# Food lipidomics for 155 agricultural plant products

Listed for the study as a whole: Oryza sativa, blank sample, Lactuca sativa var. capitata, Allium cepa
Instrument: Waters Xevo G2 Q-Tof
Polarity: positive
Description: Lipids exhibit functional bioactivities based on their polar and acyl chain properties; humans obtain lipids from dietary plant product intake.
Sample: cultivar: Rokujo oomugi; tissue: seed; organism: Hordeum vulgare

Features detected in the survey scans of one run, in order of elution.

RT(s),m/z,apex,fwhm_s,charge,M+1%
860,139.043,6.3e2,2,-,-
860,260.148,1.2e3,2,-,-
860,243.155,6.5e2,1,-,-
860,255.159,1.2e3,6,-,-
860,244.156,9.0e2,5,-,-
861,267.158,7.4e2,3,-,-
861,181.122,6.1e2,6,-,-
861,243.124,5.8e2,5,-,-
861,201.112,1.2e3,13,-,-
861,253.141,1.1e3,10,-,-
861,215.127,8.2e2,4,-,-
861,190.959,1.3e3,12,-,-
861,171.102,1.2e3,5,-,-
861,239.158,9.1e2,2,-,-
861,251.185,8.0e2,6,-,-
861,318.189,7.4e2,3,-,-
861,223.135,5.8e2,2,-,-
862,121.100,7.8e2,1,-,-
862,239.162,6.9e2,2,-,-
862,272.156,6.0e2,1,-,-
862,111.084,5.7e2,2,-,-
862,195.139,8.9e2,1,-,-
862,211.097,8.6e2,2,-,-
862,251.163,6.3e2,1,-,-
862,197.124,5.7e2,2,-,-
862,285.169,6.5e2,3,-,-
862,179.107,6.2e2,2,-,-
862,225.145,6.0e2,3,-,-
863,195.095,7.0e2,2,-,-
863,105.953,5.8e2,2,-,-
863,179.104,6.3e2,2,-,-
863,181.126,5.8e2,4,-,-
864,229.144,1.4e3,4,-,-
864,269.245,7.4e2,2,-,-
864,209.118,1.0e3,2,-,-
864,245.139,7.3e2,5,-,-
864,274.168,6.0e2,2,-,-
864,239.128,1.1e3,10,-,-
864,269.137,7.7e2,3,-,-
864,111.083,6.1e2,2,-,-
864,272.148,5.8e2,2,-,-
864,225.115,1.1e3,4,-,-
864,227.199,1.0e3,1,-,-
864,223.140,6.7e2,3,-,-
864,121.104,6.7e2,3,-,-
864,271.159,6.2e2,2,-,-
865,244.152,7.5e2,4,-,-
865,260.150,1.2e3,5,-,-
865,201.110,9.7e2,3,-,-
865,187.095,1.3e3,1,-,-
865,251.181,1.2e3,2,-,-
865,155.068,8.8e2,1,-,-
865,241.149,7.1e2,3,-,-
866,129.092,8.6e2,1,-,-
866,271.155,6.3e2,5,-,-
866,145.984,7.4e2,2,-,-
866,123.076,1.0e3,2,-,-
866,127.072,8.3e2,1,-,-
866,165.096,7.0e2,3,-,-
866,257.139,7.8e2,2,-,-
866,255.123,6.5e2,2,-,-
866,243.127,5.7e2,2,-,-
867,213.148,1.0e3,2,-,-
867,237.148,6.5e2,2,-,-
867,225.111,1.5e3,2,-,-
867,229.106,9.3e2,3,-,-
867,302.194,6.2e2,3,-,-
868,195.099,1.1e3,1,-,-
868,109.068,6.4e2,3,-,-
868,121.103,5.8e2,3,-,-
869,251.186,1.1e3,2,-,-
